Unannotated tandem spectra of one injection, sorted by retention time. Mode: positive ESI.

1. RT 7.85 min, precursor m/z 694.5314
88.1129 = 3
253.2547 = 1
311.2501 = 1
311.2800 = 1
339.3423 = 1
407.2473 = 3
579.5332 = 98
579.5750 = 4
593.4959 = 4
634.4717 = 2
634.4842 = 1
676.5969 = 1
676.6513 = 7
677.4882 = 4
694.5349 = 100

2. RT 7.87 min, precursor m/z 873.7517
184.0716 = 11
593.3618 = 1
687.6255 = 3
688.6312 = 18
733.6127 = 2
786.6019 = 2
786.6335 = 2
790.6223 = 1
813.5757 = 3
813.6758 = 3
814.5760 = 5
814.6698 = 1
815.6041 = 3
815.6259 = 2
815.6978 = 100
873.7532 = 19

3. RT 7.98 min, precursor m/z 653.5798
59.0634 = 26
121.1037 = 3
135.1181 = 3
237.2223 = 5
238.2234 = 3
265.2580 = 3
266.2586 = 5
341.2967 = 3
353.2684 = 79
354.2738 = 89
381.3007 = 72
382.3040 = 93
548.4781 = 7
575.5035 = 7
576.5078 = 100
618.5456 = 20
635.6210 = 29
636.5324 = 13

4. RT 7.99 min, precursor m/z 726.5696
293.2310 = 3
311.2340 = 3
381.2997 = 20
427.3056 = 2
455.3130 = 5
455.3303 = 4
543.4965 = 2
605.5455 = 4
621.4642 = 3
621.4917 = 2
644.5325 = 39
666.4578 = 2
667.4665 = 2
668.5335 = 2
685.4459 = 12
709.5377 = 2
709.5817 = 6
726.5715 = 100

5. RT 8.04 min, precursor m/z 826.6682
184.0735 = 11
278.2820 = 1
398.3694 = 1
643.6169 = 1
645.6437 = 1
646.6420 = 2
683.5999 = 1
684.6053 = 2
685.6108 = 45
767.6066 = 3
808.6917 = 6
824.0188 = 1
826.6597 = 100

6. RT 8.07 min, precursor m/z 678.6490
59.0630 = 16
303.2677 = 6
304.2698 = 10
326.2812 = 5
339.2888 = 31
340.2929 = 51
341.2955 = 31
353.2727 = 12
377.3049 = 18
378.3078 = 34
379.2988 = 62
381.3001 = 44
407.3164 = 7
601.5200 = 40
643.5582 = 92
660.6406 = 8
661.5063 = 6
661.5679 = 100

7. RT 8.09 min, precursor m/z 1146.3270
221.0847 = 1
267.0013 = 1
281.0526 = 3
297.0818 = 1
341.0195 = 3
355.0706 = 12
371.1017 = 13
429.0880 = 11
445.1223 = 9
503.1061 = 3
519.1390 = 2
577.1286 = 1
1095.2438 = 1
1111.2870 = 11
1146.3268 = 100

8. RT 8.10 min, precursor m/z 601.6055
299.2572 = 2
300.2621 = 3
313.2735 = 28
314.2766 = 29
327.2904 = 22
328.2929 = 29
341.3035 = 3
342.3105 = 4
565.5281 = 2
566.5235 = 100
584.5317 = 7

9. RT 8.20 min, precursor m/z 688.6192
231.2120 = 1
271.2410 = 2
273.2589 = 2
287.2357 = 1
289.2519 = 2
297.2577 = 5
313.2600 = 2
315.2679 = 12
339.2898 = 100
341.3040 = 7
363.2903 = 4
365.3046 = 20
367.3199 = 5
387.2915 = 1
389.3050 = 15
579.5145 = 1
653.5512 = 65
671.5612 = 51

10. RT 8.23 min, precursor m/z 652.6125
325.2741 = 3
327.2904 = 18
339.2906 = 44
342.3084 = 1
353.3063 = 43
365.3062 = 12
367.3203 = 5
617.5515 = 100
634.6284 = 2
635.5595 = 12

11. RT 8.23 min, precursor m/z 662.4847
121.0997 = 1
171.1171 = 1
189.1652 = 2
203.1806 = 6
259.2413 = 2
267.2710 = 2
269.2252 = 9
271.2417 = 3
285.2748 = 2
287.2372 = 18
289.2523 = 5
339.2904 = 43
341.3058 = 100
361.2735 = 22
363.2878 = 8
627.5340 = 40
644.6190 = 2
645.5473 = 48

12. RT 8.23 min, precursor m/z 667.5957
314.2788 = 2
339.2893 = 4
340.2934 = 9
341.2953 = 10
342.2979 = 5
365.3028 = 2
366.3080 = 5
367.3109 = 9
368.2996 = 7
381.2989 = 3
382.3061 = 4
590.5210 = 3
630.5527 = 6
631.5558 = 7
631.6158 = 4
632.5605 = 100
649.6304 = 24
650.5651 = 17

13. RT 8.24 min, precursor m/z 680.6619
59.0633 = 1
383.1417 = 1
439.2050 = 4
495.2665 = 19
551.3278 = 22
607.3921 = 31
617.6058 = 2
663.4546 = 100
680.6592 = 8

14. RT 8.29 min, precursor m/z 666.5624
313.2723 = 4
314.2768 = 6
339.2886 = 4
340.2917 = 7
341.3014 = 11
342.3083 = 14
343.3105 = 7
363.2904 = 4
364.2926 = 9
365.2981 = 7
367.2874 = 8
381.3029 = 4
392.3222 = 4
393.3264 = 4
395.3121 = 5
630.5523 = 4
631.5573 = 100
649.5659 = 28

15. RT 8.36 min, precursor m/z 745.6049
265.2504 = 2
323.2229 = 6
327.1960 = 2
345.2098 = 72
401.2350 = 23
603.5322 = 5
604.5359 = 62
625.4815 = 3
685.5071 = 100

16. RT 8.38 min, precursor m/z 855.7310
184.0728 = 42
185.0769 = 2
713.6415 = 7
714.6458 = 100
834.6841 = 2
837.7070 = 4
852.9797 = 2

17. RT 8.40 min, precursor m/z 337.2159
59.0637 = 100
84.0852 = 4
120.0878 = 1
153.0662 = 1
166.0999 = 3
182.1281 = 1
193.0854 = 3
211.1635 = 4
236.1423 = 3
254.1543 = 8
254.1711 = 5
279.0871 = 2
295.1960 = 5
337.2160 = 75

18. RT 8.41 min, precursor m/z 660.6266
250.2547 = 1
262.2530 = 6
264.2675 = 3
276.2685 = 21
278.2816 = 1
294.2805 = 3
354.3340 = 2
612.6091 = 2
624.6038 = 12
642.6191 = 100
660.6174 = 92

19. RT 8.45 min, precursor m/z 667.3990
339.2896 = 35
340.2935 = 34
342.3092 = 2
343.3110 = 2
367.3212 = 33
368.3250 = 39
631.5645 = 5
632.5688 = 100
650.5806 = 15

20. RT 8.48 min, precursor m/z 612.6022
264.2682 = 58
269.1194 = 1
311.2627 = 1
313.2726 = 13
339.2885 = 16
341.2936 = 1
357.0710 = 1
577.5184 = 32
594.5546 = 1
594.5955 = 1
594.6175 = 1
595.5371 = 4
612.6080 = 100

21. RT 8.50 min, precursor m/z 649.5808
236.2380 = 1
252.2689 = 4
253.2722 = 3
264.2692 = 36
265.2726 = 29
282.2802 = 7
283.2828 = 6
339.2906 = 3
367.3206 = 4
601.6124 = 6
613.6110 = 24
629.6110 = 1
630.6157 = 4
631.6206 = 100

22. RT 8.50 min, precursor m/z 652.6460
264.2729 = 3
265.2723 = 8
266.2787 = 8
267.2758 = 4
284.2938 = 4
327.2887 = 6
339.2919 = 11
341.3047 = 36
351.2913 = 7
353.3042 = 6
355.3247 = 3
368.3827 = 6
617.5442 = 67
632.6291 = 5
634.5659 = 5
634.6386 = 100
635.5602 = 4
652.6553 = 81

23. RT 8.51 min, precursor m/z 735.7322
88.1132 = 20
184.0737 = 4
185.0765 = 1
264.2677 = 2
612.5989 = 1
630.6171 = 15
648.6242 = 10
700.5976 = 1
721.5878 = 1
735.7325 = 100

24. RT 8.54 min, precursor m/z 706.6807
59.0628 = 9
184.0729 = 1
265.2548 = 1
273.2578 = 1
291.2679 = 1
339.2884 = 1
381.3002 = 29
407.3135 = 16
409.3308 = 4
435.3487 = 1
601.5187 = 4
629.5488 = 17
630.6123 = 3
648.6303 = 1
671.5807 = 5
689.5835 = 8
704.4138 = 1
706.6757 = 100

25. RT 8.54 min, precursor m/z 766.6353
339.2947 = 4
419.3571 = 2
421.3682 = 11
467.3744 = 8
493.3849 = 12
577.5207 = 6
581.5295 = 2
603.5324 = 2
625.5204 = 63
663.5545 = 4
684.5666 = 13
684.6179 = 3
706.4889 = 3
723.4844 = 4
731.5939 = 11
749.5025 = 3
749.6141 = 12
766.6381 = 100

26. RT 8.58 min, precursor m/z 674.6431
250.2527 = 1
262.2528 = 11
264.2694 = 3
273.2583 = 1
278.2867 = 1
280.2646 = 1
290.2839 = 20
308.2940 = 3
366.3733 = 1
626.6193 = 2
638.6213 = 12
656.6329 = 100
674.6385 = 71

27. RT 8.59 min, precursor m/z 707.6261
59.0632 = 23
291.2693 = 7
381.3004 = 94
382.3018 = 100
407.3171 = 57
408.3195 = 73
409.3331 = 32
410.3345 = 42
436.3507 = 9
601.5175 = 9
602.5203 = 67
629.5440 = 8
630.5508 = 94
631.6158 = 6
644.6386 = 23
662.6455 = 8
672.5686 = 9
690.5757 = 35

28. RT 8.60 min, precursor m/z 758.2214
147.0645 = 2
184.0728 = 2
207.0314 = 1
221.0842 = 3
267.0020 = 1
281.0503 = 15
295.1043 = 1
326.9636 = 2
341.0175 = 7
355.0700 = 5
400.9851 = 1
415.0371 = 4
429.0857 = 7
503.1038 = 12
741.1801 = 1
755.8007 = 1
758.2210 = 100

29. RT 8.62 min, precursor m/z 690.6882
59.0629 = 8
289.2562 = 4
297.2571 = 5
315.2692 = 7
317.2835 = 4
339.2872 = 19
341.3045 = 39
361.2731 = 5
363.2898 = 5
367.3225 = 20
369.3370 = 19
389.3052 = 9
391.3205 = 9
632.6321 = 4
655.5683 = 69
672.6320 = 5
673.5750 = 51
690.6779 = 100

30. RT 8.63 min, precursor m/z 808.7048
311.2620 = 4
509.4170 = 7
517.4269 = 4
519.4380 = 13
521.4573 = 30
537.4410 = 5
545.4493 = 8
547.4723 = 29
549.4918 = 23
575.5045 = 13
625.5120 = 12
748.6097 = 14
749.5011 = 19
749.6070 = 5
765.5934 = 4
773.6688 = 32
791.6628 = 8
808.7027 = 100

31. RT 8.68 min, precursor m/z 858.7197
184.0730 = 3
231.1715 = 2
535.4283 = 1
559.4332 = 2
573.4872 = 4
575.5035 = 14
589.4706 = 1
589.4973 = 1
599.5084 = 2
601.5256 = 2
603.5536 = 2
661.6093 = 1
717.6616 = 8
793.5547 = 2
805.6824 = 1
823.6793 = 34
840.7159 = 3
858.7098 = 100

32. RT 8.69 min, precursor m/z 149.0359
65.0404 = 89
80.0276 = 5
93.0343 = 52
121.0283 = 100

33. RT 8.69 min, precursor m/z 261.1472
59.0694 = 12
98.9767 = 100
99.9834 = 16
119.0857 = 6
139.9985 = 26
159.0009 = 14
159.0259 = 10
159.0348 = 14
159.9965 = 21
201.0637 = 15
219.1302 = 16
243.1554 = 17

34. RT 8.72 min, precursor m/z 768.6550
132.1387 = 2
313.2723 = 4
339.2875 = 7
341.3011 = 5
367.3146 = 4
391.3124 = 2
393.3251 = 2
417.3244 = 3
495.3893 = 6
579.5174 = 2
605.5506 = 3
627.5315 = 98
686.4376 = 2
686.5772 = 6
686.6440 = 8
733.6171 = 35
751.6224 = 42
768.6478 = 100

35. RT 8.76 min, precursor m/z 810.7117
184.0731 = 8
493.4255 = 19
495.4391 = 6
519.4423 = 11
521.4567 = 68
522.4542 = 3
523.4695 = 8
547.4729 = 12
549.4862 = 19
551.4926 = 5
575.5093 = 11
577.5172 = 14
625.5024 = 3
627.5334 = 3
751.5134 = 3
775.6771 = 18
793.6942 = 16
810.7051 = 100

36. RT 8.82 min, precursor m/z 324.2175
86.0952 = 4
86.1044 = 1
102.1295 = 3
115.0745 = 2
149.0240 = 79
170.1405 = 2
181.0506 = 4
181.1000 = 5
205.0849 = 29
223.1094 = 2
223.1257 = 3
279.1570 = 54
282.1865 = 3
307.2613 = 3
324.2150 = 100

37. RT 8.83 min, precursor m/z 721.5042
59.0624 = 3
395.3205 = 2
396.3189 = 2
410.3351 = 1
422.3365 = 2
423.3497 = 5
424.3500 = 6
602.5237 = 5
616.5386 = 4
620.6223 = 1
630.5457 = 2
658.6577 = 3
676.6732 = 2
686.6072 = 3
703.6914 = 1
704.6061 = 2
704.6378 = 1
721.5063 = 100

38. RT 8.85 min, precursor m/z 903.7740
59.0636 = 2
576.5232 = 1
603.5341 = 6
604.5381 = 14
762.6343 = 1
843.6398 = 1
865.6823 = 1
886.8032 = 1
903.7769 = 100

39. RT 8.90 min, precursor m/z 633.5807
252.2678 = 10
253.2719 = 6
264.2684 = 100
265.2718 = 78
282.2790 = 17
283.2822 = 13
368.3921 = 3
369.3917 = 4
603.6229 = 11
615.6281 = 46
631.6109 = 4

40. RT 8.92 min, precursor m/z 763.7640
59.0632 = 6
88.1133 = 22
184.0727 = 5
185.0706 = 2
264.2692 = 4
339.2979 = 1
433.3362 = 1
447.3266 = 11
578.5198 = 10
650.6432 = 1
655.5180 = 1
658.6534 = 18
676.6625 = 10
703.5789 = 2
705.5289 = 1
729.6006 = 2
763.7662 = 100

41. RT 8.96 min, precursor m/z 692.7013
59.0635 = 7
279.2893 = 3
301.1428 = 20
302.1448 = 10
341.3060 = 16
369.3372 = 15
391.3244 = 11
393.3321 = 3
413.2682 = 39
414.2703 = 63
423.3787 = 3
577.5164 = 11
656.6666 = 3
657.5769 = 29
672.6245 = 4
674.6769 = 12
675.5963 = 15
692.6989 = 100

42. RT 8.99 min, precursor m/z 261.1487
98.9752 = 100
99.9781 = 30
140.0011 = 23
140.9821 = 24
141.0039 = 47
158.9986 = 44
159.0293 = 16
160.0103 = 25
160.0317 = 25
173.1176 = 13
177.0751 = 26
178.0744 = 10
201.0751 = 21
244.1197 = 50

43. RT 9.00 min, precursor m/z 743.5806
221.0405 = 1
340.2908 = 1
443.3170 = 12
444.3152 = 18
445.3420 = 1
446.3291 = 1
470.3114 = 1
602.5122 = 5
602.5385 = 2
603.5382 = 1
604.5284 = 11
604.5596 = 2
642.6458 = 2
661.5476 = 1
683.3793 = 1
708.5302 = 3
726.5479 = 1
743.5889 = 100

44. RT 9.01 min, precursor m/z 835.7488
535.4321 = 51
536.4370 = 100
548.4767 = 24
549.4859 = 20
550.4897 = 36
562.4540 = 14
563.4677 = 34
564.4641 = 73
575.4993 = 30
576.5045 = 72
577.5190 = 20
578.5236 = 43
590.4850 = 17
592.5015 = 13
603.5336 = 13
604.5354 = 32
800.6818 = 58
818.6963 = 30

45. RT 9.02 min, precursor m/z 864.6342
546.4589 = 5
547.4703 = 62
549.4855 = 15
564.4692 = 5
565.4740 = 9
573.4858 = 6
574.4892 = 5
575.5007 = 100
576.5060 = 9
577.5106 = 13
601.5143 = 8
603.5344 = 12
604.5399 = 4
605.5411 = 6
811.7107 = 6
829.7213 = 83
846.7451 = 3
847.7359 = 30

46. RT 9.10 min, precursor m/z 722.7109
59.0634 = 2
265.2521 = 3
339.2903 = 1
395.3142 = 3
409.3344 = 3
423.3468 = 100
437.3647 = 1
451.3808 = 3
522.5236 = 6
540.5373 = 2
575.5018 = 2
589.5144 = 2
603.5333 = 61
617.5442 = 3
631.5665 = 2
687.6154 = 8
704.6983 = 3
705.6108 = 5

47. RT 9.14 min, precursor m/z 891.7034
339.2876 = 1
548.4780 = 1
573.4868 = 5
574.4893 = 10
575.5040 = 5
576.5073 = 10
592.4938 = 1
601.5164 = 5
602.5205 = 11
603.5359 = 2
604.5380 = 3
609.4484 = 1
838.7351 = 3
855.7398 = 1
856.7475 = 37
873.7791 = 1
874.7582 = 6
891.7130 = 100

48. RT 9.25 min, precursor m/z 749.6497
264.2680 = 4
265.2670 = 3
339.2896 = 4
449.3975 = 5
450.3649 = 4
450.3943 = 4
479.4020 = 3
479.4225 = 3
480.4120 = 10
494.4230 = 3
503.4994 = 3
604.5341 = 4
630.5692 = 2
681.6137 = 2
714.6470 = 14
731.7075 = 23
732.6441 = 3
749.6475 = 100

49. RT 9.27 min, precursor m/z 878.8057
561.4849 = 73
563.5029 = 22
573.4895 = 9
575.5012 = 40
576.5046 = 4
577.5099 = 22
578.4902 = 8
579.4880 = 11
587.4959 = 16
589.5186 = 46
591.5345 = 10
601.5168 = 14
603.5331 = 30
605.5313 = 6
607.5200 = 6
825.7271 = 6
843.7385 = 100
861.7524 = 28

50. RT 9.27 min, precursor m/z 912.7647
339.2920 = 2
571.4667 = 2
573.4861 = 2
575.4996 = 4
589.4774 = 19
591.4964 = 5
599.4979 = 2
601.5186 = 4
603.5390 = 2
613.4800 = 9
615.4943 = 3
625.5135 = 3
627.5323 = 9
629.5528 = 3
643.5302 = 2
877.7246 = 25
895.7351 = 10
912.7556 = 100

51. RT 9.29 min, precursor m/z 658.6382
360.3521 = 14
369.3473 = 2
593.3662 = 1
640.6276 = 100
658.6415 = 56

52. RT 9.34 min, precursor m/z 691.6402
301.1403 = 34
383.3290 = 2
409.3787 = 3
413.2656 = 100

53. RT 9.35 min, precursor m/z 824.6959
264.2688 = 18
339.2914 = 6
479.4079 = 14
502.5022 = 17
523.4621 = 7
525.4171 = 17
537.4777 = 21
549.4860 = 8
550.4876 = 7
551.4326 = 12
551.4652 = 45
551.5073 = 10
552.5051 = 13
565.4924 = 30
577.5189 = 79
806.7354 = 100
807.6656 = 12
807.6994 = 11

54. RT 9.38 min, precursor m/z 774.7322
184.0736 = 3
236.2376 = 2
264.2675 = 5
266.2872 = 2
284.2938 = 2
474.4794 = 2
475.4023 = 2
502.4974 = 4
504.5125 = 3
505.4247 = 9
507.4415 = 2
519.4328 = 3
522.5216 = 55
540.5312 = 10
739.6561 = 6
756.7226 = 52
757.6653 = 3
774.7278 = 100

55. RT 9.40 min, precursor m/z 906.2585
207.0308 = 1
221.0839 = 3
281.0493 = 4
295.1045 = 1
341.0190 = 5
355.0682 = 12
415.0331 = 1
429.0873 = 19
503.1088 = 2
588.5132 = 1
589.5168 = 6
603.5287 = 5
604.5412 = 1
605.5252 = 1
606.5186 = 1
870.7631 = 2
871.7605 = 3
906.2580 = 100

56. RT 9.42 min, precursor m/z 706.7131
184.0742 = 5
294.3211 = 1
320.3391 = 1
322.3473 = 3
340.3553 = 7
358.3658 = 3
369.3444 = 3
629.5352 = 1
670.6846 = 3
671.6432 = 2
688.6263 = 1
688.6898 = 100
689.5917 = 3
689.6862 = 2
704.4572 = 2

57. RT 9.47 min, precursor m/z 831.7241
281.0526 = 7
313.2646 = 6
355.0729 = 18
415.0454 = 6
501.4725 = 6
508.4650 = 9
532.4608 = 10
534.4918 = 5
549.4846 = 55
549.5275 = 4
551.5109 = 8
558.4789 = 5
562.5170 = 17
574.4909 = 7
575.5079 = 61
577.5178 = 100
813.7258 = 25
814.7353 = 52

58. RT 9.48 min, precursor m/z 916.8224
339.2885 = 8
575.5018 = 25
591.4960 = 11
592.4990 = 8
593.5036 = 12
599.5007 = 19
601.5181 = 34
603.5317 = 57
605.5378 = 5
616.5012 = 5
617.5124 = 46
619.5280 = 8
627.5313 = 14
629.5449 = 15
631.5587 = 5
863.7385 = 9
881.7560 = 100
899.7623 = 24

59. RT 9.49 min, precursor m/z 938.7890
577.5182 = 29
587.4565 = 21
591.4917 = 32
593.5115 = 26
601.5270 = 14
603.5417 = 14
615.4986 = 30
621.4978 = 11
627.5416 = 10
639.4890 = 32
639.5183 = 21
641.5155 = 10
655.5565 = 27
665.5109 = 12
903.7333 = 22
903.7688 = 26
921.7584 = 100
923.7682 = 43

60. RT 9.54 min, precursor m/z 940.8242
339.2888 = 10
577.5188 = 8
589.4818 = 14
591.4980 = 11
599.5031 = 14
601.5206 = 11
603.5313 = 44
615.4987 = 11
617.5118 = 71
619.5284 = 15
623.4997 = 20
627.5294 = 39
629.5490 = 16
641.5103 = 52
653.5479 = 10
655.5662 = 11
905.7552 = 100
923.7632 = 58

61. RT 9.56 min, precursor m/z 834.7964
88.1128 = 13
285.2429 = 2
309.2754 = 2
313.2742 = 2
339.2917 = 4
517.4160 = 2
521.4528 = 13
534.4825 = 30
535.4907 = 57
547.4661 = 10
549.4865 = 100
563.4698 = 3
563.5208 = 2
575.5005 = 21
577.5162 = 6
589.4807 = 4
603.5323 = 8
817.7448 = 89

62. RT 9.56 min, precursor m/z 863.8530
88.1129 = 5
197.0800 = 4
225.1816 = 3
339.2912 = 3
340.2901 = 2
550.4911 = 5
563.4631 = 23
564.4670 = 38
565.4814 = 3
575.5046 = 3
576.4995 = 2
577.5176 = 5
578.5200 = 4
591.5331 = 6
603.5258 = 41
604.5352 = 100
846.7335 = 6
863.8421 = 38

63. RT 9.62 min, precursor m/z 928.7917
313.2739 = 1
339.2877 = 2
577.5179 = 9
591.5016 = 2
601.5176 = 2
603.5276 = 5
605.5139 = 7
611.4850 = 3
619.5282 = 2
627.5338 = 2
629.4951 = 18
637.4951 = 2
641.5454 = 2
655.5092 = 7
857.7568 = 2
893.7333 = 15
911.7714 = 7
928.7878 = 100

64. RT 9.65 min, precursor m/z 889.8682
88.1129 = 10
549.4828 = 3
550.4853 = 6
576.5054 = 5
577.5314 = 4
578.5244 = 7
589.4868 = 7
590.4877 = 10
591.5023 = 5
603.5331 = 9
604.5380 = 17
629.5503 = 4
630.5531 = 8
784.7521 = 11
802.7609 = 4
854.7241 = 4
872.7438 = 10
889.8628 = 100

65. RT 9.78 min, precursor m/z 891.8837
88.1131 = 15
522.5238 = 2
546.4609 = 1
547.4731 = 1
576.5045 = 1
577.5201 = 3
578.5165 = 6
591.4955 = 3
592.4971 = 6
603.5312 = 2
604.5367 = 5
618.5178 = 1
786.7618 = 1
804.7770 = 11
809.6636 = 1
856.7415 = 1
874.7549 = 3
891.8810 = 100

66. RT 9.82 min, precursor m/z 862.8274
88.1134 = 69
313.2704 = 4
339.2879 = 4
535.4813 = 2
549.4853 = 24
551.5059 = 2
562.5175 = 14
563.4712 = 8
563.5175 = 25
571.4778 = 3
575.5009 = 70
577.5176 = 100
589.4695 = 2
589.4959 = 2
591.5043 = 2
603.5340 = 89
827.7192 = 3
845.7733 = 47

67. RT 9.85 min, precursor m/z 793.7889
493.4236 = 73
494.4274 = 91
495.4394 = 7
496.4428 = 11
519.4403 = 14
520.4435 = 25
521.4554 = 69
522.4579 = 100
547.4710 = 32
548.4744 = 63
549.4861 = 29
550.4893 = 57
575.5023 = 33
576.5052 = 71
578.5208 = 15
603.5343 = 14
604.5366 = 45
776.6840 = 15

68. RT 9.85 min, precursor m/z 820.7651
519.4384 = 23
520.4437 = 65
521.4470 = 70
522.4593 = 10
523.4636 = 9
547.4698 = 30
548.4753 = 90
549.4776 = 100
574.4912 = 4
575.5009 = 18
576.5050 = 51
577.5090 = 63
579.5212 = 3
602.5216 = 4
603.5263 = 9
604.5372 = 9
605.5405 = 13
803.7012 = 18

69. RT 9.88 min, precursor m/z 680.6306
135.1172 = 1
149.1322 = 3
163.1476 = 1
201.1652 = 2
203.1796 = 2
217.1938 = 2
259.2374 = 2
271.2417 = 1
325.2831 = 1
327.3054 = 2
409.3828 = 11
439.2032 = 4
495.2671 = 19
551.3301 = 19
607.3917 = 28
663.4517 = 100
663.6003 = 5
680.6317 = 40

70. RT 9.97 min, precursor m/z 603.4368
135.1156 = 2
173.1337 = 2
197.0811 = 31
201.1655 = 2
217.1947 = 1
221.1132 = 1
231.1048 = 2
237.1150 = 3
263.1288 = 2
265.2510 = 5
271.2461 = 3
395.2573 = 1
407.3687 = 3
419.3677 = 2
533.3726 = 2
571.4190 = 4
585.4317 = 7
603.4364 = 100

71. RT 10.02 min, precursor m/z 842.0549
88.1136 = 6
339.2977 = 6
495.4435 = 13
519.4384 = 34
521.4575 = 11
543.4617 = 9
545.4528 = 33
547.4705 = 29
549.4810 = 45
569.4859 = 8
571.4779 = 18
573.4891 = 100
573.5214 = 7
575.5101 = 16
577.5313 = 10
603.5208 = 8
825.6731 = 12
825.6982 = 11

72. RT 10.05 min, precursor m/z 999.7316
339.2911 = 5
602.5099 = 3
603.5353 = 44
604.5340 = 76
619.5273 = 2
648.5634 = 3
671.4964 = 3
681.5823 = 11
682.5769 = 9
682.6012 = 5
683.6008 = 4
684.5994 = 8
699.5892 = 5
700.5914 = 13
940.6324 = 3
964.8383 = 52
982.8500 = 35
999.7462 = 100

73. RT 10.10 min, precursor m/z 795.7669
211.2055 = 2
239.2369 = 2
313.2729 = 3
494.4260 = 3
495.4403 = 46
496.4446 = 73
521.4556 = 50
522.4589 = 85
523.4711 = 39
524.4740 = 70
549.4871 = 49
550.4898 = 100
551.5009 = 7
552.5057 = 14
577.5180 = 24
578.5213 = 62
778.6950 = 6
793.1844 = 3

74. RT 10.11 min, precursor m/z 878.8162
74.0986 = 1
88.1137 = 11
102.1281 = 9
563.5051 = 1
565.5109 = 1
577.5078 = 4
578.5259 = 1
579.5074 = 2
579.5398 = 1
591.5295 = 7
596.4606 = 1
596.5762 = 1
598.4677 = 1
603.5244 = 1
861.7681 = 1
875.9148 = 1
876.7198 = 2
878.8087 = 100

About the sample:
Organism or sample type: Homo sapiens
Study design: Huh-7 (HuH-7 Lok) hepatoma cells with stable overexpression or shRNA knockdown of NAFLD-associated genes (GCKR, PPP1R3B, TM6SF2) were lipid-starved and loaded with oleic acid. Untargeted lipidomics compares each modified line with its vector or non-targeting control.
Medium: delipidated serum DMEM
Strain: HuH-7 Lok
Genotype: non-targeting shRNA control
Material: cultured hepatoma cells
Time: 24 h
Treatment: oleic acid 200 uM
Method: positive mode QTOF lipidomics
Project: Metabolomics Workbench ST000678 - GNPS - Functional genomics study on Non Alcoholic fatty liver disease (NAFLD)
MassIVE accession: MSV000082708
